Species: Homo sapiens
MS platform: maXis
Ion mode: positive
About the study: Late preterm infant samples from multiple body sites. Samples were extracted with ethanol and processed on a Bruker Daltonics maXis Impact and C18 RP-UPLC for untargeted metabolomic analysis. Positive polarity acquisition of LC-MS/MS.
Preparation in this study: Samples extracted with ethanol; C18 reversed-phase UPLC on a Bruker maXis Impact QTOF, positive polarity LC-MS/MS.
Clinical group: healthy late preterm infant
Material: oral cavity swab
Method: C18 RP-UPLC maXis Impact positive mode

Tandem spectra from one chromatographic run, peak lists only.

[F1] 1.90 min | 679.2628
337.112 597
338.113 136
365.143 999
366.146 228
367.152 36

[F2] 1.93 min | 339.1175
105.035 632
149.062 50
163.079 471
169.053 64
215.012 51
217.043 82
219.058 50
235.053 124
337.111 999

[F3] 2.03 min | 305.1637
105.035 24
122.039 29
123.043 26
137.063 446
138.067 59
150.987 15
153.073 19
167.033 21
181.072 15
197.014 16
215.024 22
217.044 20
305.164 999

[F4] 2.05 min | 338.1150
105.035 511
137.064 227
197.019 411
215.028 306
229.090 237
338.115 999

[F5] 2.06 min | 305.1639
105.036 25
122.038 44
137.062 373
138.066 50
149.062 12
153.072 25
155.040 13
181.069 21
213.094 17
305.164 999

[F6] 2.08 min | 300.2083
89.061 294
97.068 54
105.037 91
107.052 52
122.039 62
133.091 162
137.063 999
138.068 72
177.117 84
179.005 70
283.181 51

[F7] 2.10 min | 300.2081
89.062 429
105.034 99
122.039 149
133.089 208
137.063 999
177.118 85
181.068 56
197.018 55
283.178 56

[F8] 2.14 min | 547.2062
233.083 135
337.113 999
338.115 190
339.119 32

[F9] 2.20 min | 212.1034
95.052 140
105.037 999
106.041 85
149.063 466
150.069 82

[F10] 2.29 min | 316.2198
81.072 58
84.083 54
102.094 668
103.097 36
105.036 437
106.040 53
115.042 87
123.120 252
128.110 69
149.064 999
150.067 97
316.219 128

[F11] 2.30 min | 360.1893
105.037 776
106.039 46
140.051 32
149.063 36
153.057 78
155.075 33
163.080 999
164.085 39
171.070 34
181.054 498
182.059 39

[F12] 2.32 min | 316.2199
81.073 123
84.084 74
102.094 999
103.098 72
105.036 334
106.040 36
115.042 129
123.120 335
128.111 98
149.064 882
150.068 84
316.220 191

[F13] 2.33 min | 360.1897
105.036 962
106.040 67
140.051 43
149.060 42
153.059 118
155.070 35
163.080 999
164.083 141
171.071 66
181.054 719
182.056 98
199.068 35

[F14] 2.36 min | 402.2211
84.082 35
101.028 31
102.095 79
105.037 46
123.121 153
145.053 320
162.081 87
163.080 30
202.113 999
203.116 110
233.084 36
402.223 171

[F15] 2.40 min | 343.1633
105.036 808
106.041 57
153.060 119
154.068 53
163.080 999
164.084 114
185.086 132

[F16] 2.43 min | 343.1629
105.037 999
106.040 84
153.061 43
163.080 970
164.083 106
181.055 39
185.087 50

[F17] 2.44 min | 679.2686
337.113 501
338.116 94
365.145 999
366.148 197

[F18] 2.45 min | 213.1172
77.042 35
79.054 47
91.057 42
95.052 129
103.058 71
105.037 999
106.041 103
107.051 90
123.047 146
124.054 63
135.085 56
139.044 37
149.064 317
150.068 92
151.045 31
152.051 65
167.075 458
168.081 43

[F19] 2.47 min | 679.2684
337.115 474
338.117 85
365.147 999
366.150 246
367.151 36
397.160 32

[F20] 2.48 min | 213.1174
77.041 59
79.056 44
84.962 53
91.057 63
95.051 153
103.056 63
105.037 999
105.073 35
106.041 94
107.051 130
115.057 33
123.047 95
135.083 52
140.050 32
149.064 461
150.068 65
167.075 233

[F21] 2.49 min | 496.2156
115.042 31
133.053 36
153.059 167
154.066 81
170.062 47
185.086 999
186.091 83
197.086 87
209.088 73
227.097 78
251.133 142
263.098 38
281.108 38

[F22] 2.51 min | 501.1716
98.979 9
149.065 10
153.060 20
154.064 17
155.067 9
170.059 10
185.085 111
186.091 18
201.011 10
206.058 11
207.027 9
209.088 13
219.025 13
223.064 10
229.077 9
261.118 12
268.080 18
272.193 11
277.082 11
313.071 15
317.096 31
325.066 12
343.086 12
369.128 13
403.100 24
471.124 18
499.392 9
501.170 999

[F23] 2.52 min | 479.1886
87.045 114
125.062 81
133.053 130
153.058 228
166.068 95
167.076 421
169.054 102
170.063 139
178.067 213
181.091 122
182.062 181
184.076 95
185.086 799
194.063 500
195.069 251
197.086 667
209.087 876
210.089 104
219.105 77
221.089 103
227.098 475
228.102 83
235.102 112
251.097 204
251.132 999
252.136 132
263.098 346
281.107 230

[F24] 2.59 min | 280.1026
92.053 365
93.057 40
95.064 49
108.048 616
109.051 42
110.064 57
122.075 83
123.082 36
124.091 999
125.076 38
125.094 88
156.016 501
157.019 43
186.039 143
204.050 608
205.053 61
213.120 219
214.123 34

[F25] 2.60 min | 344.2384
89.063 999
90.067 36
105.037 962
106.041 69
107.074 36
133.091 762
134.094 73
163.080 844
164.084 113
177.118 210
185.088 34
239.155 38
283.182 39
327.212 122

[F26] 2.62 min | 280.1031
92.053 375
93.058 43
95.064 46
108.048 609
109.051 50
110.064 61
122.076 85
123.083 41
124.091 999
125.077 45
125.094 80
156.017 468
157.020 43
186.039 132
204.051 595
205.054 57
213.121 196
214.123 33

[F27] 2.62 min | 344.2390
89.063 999
90.067 52
105.037 997
106.040 60
107.075 46
133.090 748
134.094 42
151.103 31
163.081 849
164.084 99
177.118 189
239.156 47
327.212 141

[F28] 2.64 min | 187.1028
67.058 138
79.058 257
80.060 45
81.036 61
81.073 529
82.078 38
90.950 44
91.058 60
93.072 102
95.054 97
95.089 999
96.094 45
103.057 47
105.049 100
105.073 302
109.068 42
123.085 902
133.069 56
136.961 43
151.079 47

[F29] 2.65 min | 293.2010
81.074 143
84.084 97
95.088 33
99.050 50
101.025 45
102.095 507
103.100 46
123.121 411
128.112 90
139.044 39
145.055 647
146.058 50
193.146 160
202.114 999
203.118 100
228.130 56

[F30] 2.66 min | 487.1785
209.085 361
210.090 32
261.071 36
301.083 999
302.086 136
303.083 51

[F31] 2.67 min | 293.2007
81.073 153
84.084 100
95.088 49
99.047 58
101.028 62
102.095 579
123.121 413
124.123 35
128.110 64
145.054 658
146.058 63
179.007 47
193.145 85
202.114 999
203.115 39
215.031 54
228.132 104

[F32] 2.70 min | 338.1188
105.039 351
116.991 266
147.051 254
163.080 266
197.013 488
215.028 642
231.037 266
233.077 263
239.063 269
261.076 272
338.118 999

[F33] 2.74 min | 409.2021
98.980 48
105.037 63
181.062 34
203.062 37
269.096 61
323.130 37
391.207 590
392.206 70
407.197 62
409.201 999

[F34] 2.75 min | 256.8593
79.057 42
81.073 235
84.085 169
95.089 65
99.047 70
101.027 69
102.095 999
103.097 44
105.037 33
123.121 371
124.125 60
128.112 91
145.054 469
146.059 35
184.177 42
202.114 409
203.116 37

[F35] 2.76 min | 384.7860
81.074 48
84.086 130
95.089 169
102.095 999
119.088 46
121.108 71
123.083 144
123.121 298
124.044 50
124.124 48
128.111 90
135.121 93
145.058 49
149.102 97
161.139 60
189.134 105
202.113 472
207.144 161
219.062 46
234.187 55
284.194 109
302.210 76
383.187 61
383.217 47

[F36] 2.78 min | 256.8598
79.059 34
81.073 318
84.085 115
85.067 52
85.087 38
95.054 38
95.090 65
99.047 101
101.027 68
102.095 999
103.097 32
105.038 81
123.121 299
128.109 70
145.055 350
162.082 33
163.079 35
193.146 35
202.116 317
215.031 40

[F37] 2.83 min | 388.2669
87.047 37
89.063 999
90.066 39
107.073 34
133.091 967
134.094 50
177.119 280
221.146 34
283.184 35
371.241 115

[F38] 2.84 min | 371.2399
81.071 46
89.063 999
90.068 113
105.036 49
107.074 77
127.046 51
133.091 570
137.065 63
137.100 81
149.065 140
177.118 162
215.031 67
233.080 52
369.205 82

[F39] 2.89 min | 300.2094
81.073 229
84.084 167
85.067 57
95.053 166
95.091 59
99.048 196
102.095 150
115.044 259
115.072 63
116.111 204
123.122 340
124.124 85
125.064 111
143.099 516
144.070 61
145.055 705
146.058 60
159.070 482
169.104 106
181.056 126
193.058 66
202.114 999
203.117 154
216.130 688
217.132 70
227.148 125
242.147 90
245.157 304

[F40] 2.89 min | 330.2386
105.037 245
116.111 183
123.122 63
149.065 999
150.068 60

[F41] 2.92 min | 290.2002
81.073 170
84.083 125
85.065 42
95.089 49
99.048 79
101.025 74
102.095 493
105.038 51
123.084 42
123.121 406
124.125 52
127.046 40
128.114 60
143.098 89
145.055 754
146.061 45
149.065 33
149.101 35
162.081 60
184.175 52
193.146 40
197.018 38
202.115 999
203.116 59
207.144 43
215.031 74
228.133 55
284.198 32

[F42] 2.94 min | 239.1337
89.042 100
95.051 50
105.038 555
106.044 49
135.049 999
135.085 61
136.051 105
137.102 81
145.109 59
163.082 167
179.076 169
207.108 56
215.029 52
221.124 63
239.133 617

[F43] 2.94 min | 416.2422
99.047 50
102.095 57
115.043 74
123.121 211
159.071 327
176.098 44
202.114 70
216.130 999
217.133 99
242.147 68
416.242 138

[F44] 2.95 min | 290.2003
81.074 209
83.055 53
84.086 198
95.053 80
95.089 81
99.047 144
102.095 460
105.038 61
111.086 172
121.107 55
123.086 54
123.122 324
131.086 77
139.081 65
143.100 90
145.030 62
145.055 772
145.106 89
146.056 59
193.092 72
202.116 999
203.115 68
215.028 87
228.131 63
267.069 61

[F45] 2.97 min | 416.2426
81.074 72
84.084 41
99.048 55
102.095 93
115.043 143
123.121 354
124.124 30
145.055 291
159.072 299
160.073 32
162.083 34
176.099 35
202.115 999
203.118 91
216.131 800
217.135 95
228.132 48
242.146 45
416.242 202

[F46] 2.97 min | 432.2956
87.048 34
89.064 646
133.091 999
134.093 63
177.119 356
178.123 44
221.145 78
231.061 40
249.070 35
371.238 43
415.268 166
416.273 32

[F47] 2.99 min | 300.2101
81.074 194
84.084 132
95.090 58
99.048 145
101.026 41
102.095 854
103.098 56
115.043 120
123.121 514
124.125 51
128.112 79
145.055 508
146.058 35
159.071 192
193.146 147
202.115 999
203.118 99
213.051 55
216.131 276
217.135 35
228.132 52
231.062 110
249.074 69

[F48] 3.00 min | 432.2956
87.047 75
89.063 826
90.067 44
107.073 31
133.091 999
134.095 58
175.104 42
177.119 263
213.051 33
231.064 55
249.074 131
261.118 34
371.239 35
415.268 113

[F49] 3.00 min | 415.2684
89.064 302
99.048 59
102.097 81
115.043 90
123.122 247
133.090 197
145.054 406
159.072 139
162.083 46
197.088 46
202.114 999
203.117 102
216.130 504
217.135 58
225.120 41
228.130 50
231.059 66
233.093 51
239.133 626
240.137 72
241.116 99
242.146 54
247.033 67
247.097 46
249.075 121
259.093 55
277.108 42
413.228 186

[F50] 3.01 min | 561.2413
213.051 91
231.063 443
232.065 30
249.074 881
250.078 84
337.116 98
387.146 999
388.150 171
389.151 44
405.156 48

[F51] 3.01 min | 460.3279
99.046 52
105.038 61
123.048 56
133.091 124
149.066 51
177.116 71
204.092 106
211.070 68
213.051 218
225.121 86
229.081 92
231.063 487
233.085 123
239.129 108
245.054 54
247.096 351
249.074 782
249.117 54
250.078 77
251.097 138
271.122 120
275.094 59
277.082 57
277.113 71
283.144 88
287.090 420
305.102 999
306.105 177
